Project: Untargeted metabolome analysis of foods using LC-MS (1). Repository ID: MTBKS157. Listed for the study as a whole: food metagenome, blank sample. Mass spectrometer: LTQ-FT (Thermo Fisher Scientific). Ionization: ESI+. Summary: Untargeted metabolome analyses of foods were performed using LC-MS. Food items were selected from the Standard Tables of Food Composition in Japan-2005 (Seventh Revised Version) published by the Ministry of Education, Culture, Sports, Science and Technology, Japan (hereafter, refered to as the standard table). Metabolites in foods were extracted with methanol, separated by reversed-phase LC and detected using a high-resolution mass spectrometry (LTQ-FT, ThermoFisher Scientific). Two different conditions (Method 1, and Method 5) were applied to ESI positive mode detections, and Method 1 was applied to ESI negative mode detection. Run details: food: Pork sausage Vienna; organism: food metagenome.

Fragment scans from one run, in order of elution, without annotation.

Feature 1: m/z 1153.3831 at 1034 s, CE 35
peak_mz	rel. int.
563.357	0.239
1036.270	1.000

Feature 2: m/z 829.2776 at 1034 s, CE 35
peak_mz	rel. int.
260.068	0.275
325.774	0.311
343.106	0.186
366.390	0.302
528.525	1.000
550.135	0.255
592.431	0.398
689.607	0.465

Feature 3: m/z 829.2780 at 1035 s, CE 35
peak_mz	rel. int.
332.931	0.305
486.366	0.117
682.206	0.074
689.505	1.000
722.023	0.623
767.485	0.383
771.417	0.177
810.488	0.477
811.159	0.431

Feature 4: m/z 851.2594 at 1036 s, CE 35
peak_mz	rel. int.
347.140	0.192
365.092	0.116
509.331	0.271
510.249	0.033
527.295	1.000
528.348	0.063
569.360	0.037
629.217	0.137
630.184	0.033
671.386	0.306
689.381	0.986
690.363	0.113
731.260	0.036
791.398	0.370
792.481	0.086
833.441	0.077
834.370	0.028

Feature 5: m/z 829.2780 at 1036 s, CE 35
peak_mz	rel. int.
242.809	0.545
591.421	0.070
668.419	1.000
692.390	0.497
712.734	0.165
754.623	0.789
793.995	0.506
796.361	0.062
812.807	0.909

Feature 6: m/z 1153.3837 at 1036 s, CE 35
peak_mz	rel. int.
760.637	1.000

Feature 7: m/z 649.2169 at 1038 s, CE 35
peak_mz	rel. int.
282.821	0.457
325.165	0.241
397.737	0.156
423.080	0.153
468.974	0.397
487.009	0.807
527.084	0.469
529.355	0.792
530.670	0.080
552.306	0.167
591.007	0.374
611.345	0.137
612.712	0.100
631.226	0.157
640.362	1.000

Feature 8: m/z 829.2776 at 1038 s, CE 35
peak_mz	rel. int.
373.345	0.052
430.100	0.776
591.295	0.184
690.615	1.000
749.003	0.067
772.341	0.323
812.079	0.427

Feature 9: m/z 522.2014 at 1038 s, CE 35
peak_mz	rel. int.
284.309	0.048
324.910	0.355
330.831	0.044
342.388	0.056
343.076	0.139
347.364	0.023
423.944	0.025
429.816	0.057
434.050	0.037
450.411	0.026
461.887	0.024
476.232	0.029
486.225	0.426
486.843	1.000
487.501	0.091
505.370	0.033

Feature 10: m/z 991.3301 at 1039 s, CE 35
peak_mz	rel. int.
578.636	0.290
851.604	0.204
852.672	0.364
864.001	0.212
873.530	0.317
961.599	1.000
978.887	0.270

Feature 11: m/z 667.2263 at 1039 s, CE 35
peak_mz	rel. int.
172.967	0.099
325.796	0.165
355.737	0.329
427.327	0.086
433.101	0.134
471.782	0.180
487.148	0.162
487.950	0.105
504.521	0.210
517.436	0.067
524.910	0.596
528.195	1.000
543.146	0.537
547.972	0.134
572.131	0.259
596.034	0.092
608.993	0.360
622.000	0.186
623.890	0.136
629.840	0.151
633.253	0.192
638.108	0.074
649.821	0.182
650.496	0.105
651.389	0.429

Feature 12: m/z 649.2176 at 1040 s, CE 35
peak_mz	rel. int.
288.852	0.607
306.224	0.407
325.131	0.295
431.393	0.094
433.066	0.191
439.079	0.271
469.211	0.141
486.921	1.000
529.044	0.625
546.731	0.410
551.085	0.906
610.963	0.093
612.773	0.772

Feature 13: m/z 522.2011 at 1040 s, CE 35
peak_mz	rel. int.
324.919	0.359
342.903	0.084
360.140	0.021
444.055	0.021
486.777	1.000
503.729	0.024
506.180	0.033

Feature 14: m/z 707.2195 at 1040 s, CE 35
peak_mz	rel. int.
328.159	0.031
347.227	0.056
365.194	1.000
548.997	0.113
561.031	0.068
629.912	0.026
635.036	0.025

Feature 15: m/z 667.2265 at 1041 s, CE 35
peak_mz	rel. int.
267.133	0.127
324.809	0.214
326.161	0.453
343.161	0.193
486.904	0.846
504.880	0.111
521.088	0.063
528.054	0.466
570.007	0.198
577.969	0.393
596.138	0.167
621.805	0.473
632.115	0.343
649.761	1.000
661.433	0.322

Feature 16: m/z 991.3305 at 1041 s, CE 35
peak_mz	rel. int.
422.341	0.159
845.076	0.254
852.228	0.240
871.998	0.729
874.692	0.525
936.641	0.383
956.312	0.159
973.933	1.000

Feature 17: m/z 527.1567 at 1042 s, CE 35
peak_mz	rel. int.
203.106	0.020
305.224	0.055
347.137	0.455
365.182	1.000
366.286	0.030
467.216	0.357
468.208	0.033
509.203	0.123

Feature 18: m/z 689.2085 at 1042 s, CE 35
peak_mz	rel. int.
347.192	0.203
365.267	0.275
366.099	0.030
467.463	0.055
509.275	0.657
510.362	0.033
527.326	1.000
528.292	0.107
569.286	0.032
629.277	0.584
630.383	0.070
671.382	0.074

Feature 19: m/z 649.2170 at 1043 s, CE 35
peak_mz	rel. int.
288.885	0.238
306.996	0.151
487.039	0.517
496.462	0.180
520.216	0.473
529.181	0.915
548.747	0.224
549.883	1.000
552.969	0.312
580.868	0.134
588.643	0.285
591.243	0.279

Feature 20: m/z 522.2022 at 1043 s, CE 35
peak_mz	rel. int.
163.121	0.050
324.848	0.349
342.014	0.086
343.125	0.047
358.986	0.023
439.033	0.030
441.124	0.062
462.023	0.022
486.049	0.126
486.763	1.000
503.900	0.098
504.719	0.243
511.877	0.051

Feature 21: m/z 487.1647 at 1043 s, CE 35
peak_mz	rel. int.
238.118	0.023
271.224	0.026
277.113	0.032
304.995	0.022
306.850	0.117
325.077	1.000
352.870	0.086
357.053	0.060
361.142	0.092
367.199	0.150
369.009	0.029
378.857	0.108
390.247	0.071
396.819	0.265
400.014	0.028
403.215	0.030
424.856	0.041
432.873	0.073
434.159	0.049
440.807	0.069
443.272	0.140
445.874	0.023
451.684	0.033
455.405	0.026
458.938	0.053
463.895	0.056
468.883	0.348

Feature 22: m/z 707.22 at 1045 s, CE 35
peak_mz	rel. int.
365.271	1.000
425.146	0.025
449.034	0.028
462.818	0.028
501.031	0.073
541.295	0.075
576.789	0.039
615.363	0.025
622.856	0.057
647.469	0.049
697.731	0.084

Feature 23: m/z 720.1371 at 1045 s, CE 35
peak_mz	rel. int.
396.143	0.070
439.036	0.021
498.915	0.032
540.109	0.037
541.215	0.031
558.082	0.103
599.995	0.152
601.138	1.000
630.963	0.021
657.301	0.023
660.330	0.154
661.096	0.096
683.916	0.022

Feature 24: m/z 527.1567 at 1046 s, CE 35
peak_mz	rel. int.
305.037	0.022
347.167	0.616
348.207	0.033
365.163	1.000
366.187	0.052
407.302	0.021
467.251	0.431
468.311	0.032
509.260	0.114

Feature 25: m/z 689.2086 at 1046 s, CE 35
peak_mz	rel. int.
347.239	0.264
365.191	0.327
467.315	0.056
509.232	0.518
510.301	0.052
527.232	1.000
528.343	0.070
569.211	0.032
629.358	0.398
630.333	0.070
671.482	0.056

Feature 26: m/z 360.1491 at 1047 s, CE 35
peak_mz	rel. int.
288.865	0.031
324.400	0.104
325.077	1.000
342.152	0.125
342.916	0.110

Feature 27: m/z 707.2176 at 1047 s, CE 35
peak_mz	rel. int.
365.209	1.000
504.461	0.029
558.024	0.025
609.359	0.070
660.956	0.036
669.305	0.057
670.655	0.050
688.385	0.035
692.277	0.067

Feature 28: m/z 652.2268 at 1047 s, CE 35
peak_mz	rel. int.
254.211	0.152
324.677	0.283
356.140	0.093
425.999	0.034
435.265	0.220
461.666	0.126
487.140	0.104
525.395	0.296
526.001	0.043
527.340	1.000
563.440	0.073
591.906	0.022
592.555	0.150
610.847	0.112
616.154	0.294

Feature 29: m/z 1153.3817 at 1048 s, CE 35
peak_mz	rel. int.
588.651	0.263
689.421	1.000
750.482	0.180

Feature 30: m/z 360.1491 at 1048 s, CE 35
peak_mz	rel. int.
162.920	0.023
289.001	0.022
325.014	1.000
342.382	0.133
343.128	0.055

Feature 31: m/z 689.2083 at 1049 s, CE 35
peak_mz	rel. int.
203.013	0.102
261.028	0.074
347.169	0.504
348.391	0.148
364.902	0.200
366.896	0.070
509.134	0.536
510.355	0.860
527.242	0.992
528.261	1.000
529.426	0.132
570.473	0.071
617.245	0.060
629.355	0.453
630.517	0.182
631.540	0.122
642.382	0.112
672.349	0.166

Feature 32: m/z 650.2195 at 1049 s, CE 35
peak_mz	rel. int.
275.924	0.050
310.105	0.060
324.832	0.330
414.391	0.039
455.700	0.032
527.302	1.000
579.692	0.106
612.794	0.022
616.537	0.114

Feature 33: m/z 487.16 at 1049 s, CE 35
peak_mz	rel. int.
145.000	0.020
162.914	0.179
210.812	0.072
226.787	0.028
246.853	0.139
288.687	0.129
308.322	0.083
322.859	0.063
324.853	1.000
338.668	0.045
367.214	0.094
369.105	0.066
389.099	0.039
426.843	0.057
444.304	0.087
448.744	0.051
450.876	0.105

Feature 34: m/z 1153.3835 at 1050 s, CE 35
peak_mz	rel. int.
385.637	0.375
541.311	0.328
981.669	1.000

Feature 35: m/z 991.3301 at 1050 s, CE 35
peak_mz	rel. int.
821.040	0.643
873.791	1.000
919.233	0.667
948.110	0.341
973.244	0.322

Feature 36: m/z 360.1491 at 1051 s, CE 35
peak_mz	rel. int.
162.827	0.030
288.777	0.022
324.987	1.000
341.978	0.097
342.913	0.113

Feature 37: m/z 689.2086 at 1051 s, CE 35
peak_mz	rel. int.
347.106	0.302
348.262	0.093
365.243	0.347
366.290	0.079
467.181	0.073
468.267	0.028
509.220	0.637
510.244	0.256
527.201	1.000
528.319	0.389
529.335	0.022
569.166	0.028
570.180	0.022
629.280	0.503
630.366	0.234
671.380	0.063
672.451	0.027

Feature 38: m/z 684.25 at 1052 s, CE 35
peak_mz	rel. int.
341.368	0.460
412.886	0.121
432.260	0.155
486.913	0.520
495.281	0.690
497.199	0.135
504.370	0.563
510.215	0.256
522.126	0.508
539.277	0.223
647.817	0.268
648.596	0.338
665.731	1.000
666.337	0.551
666.964	0.278

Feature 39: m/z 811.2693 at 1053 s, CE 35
peak_mz	rel. int.
469.110	0.120
479.338	0.159
552.568	0.100
586.866	0.086
606.987	0.170
629.330	0.169
691.282	1.000
692.934	0.216
716.161	0.031
793.225	0.246

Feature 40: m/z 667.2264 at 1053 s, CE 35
peak_mz	rel. int.
315.990	0.504
486.907	0.085
489.599	0.114
528.554	0.612
529.800	0.425
557.717	0.272
570.033	0.408
594.530	1.000
631.769	0.308
650.169	0.641
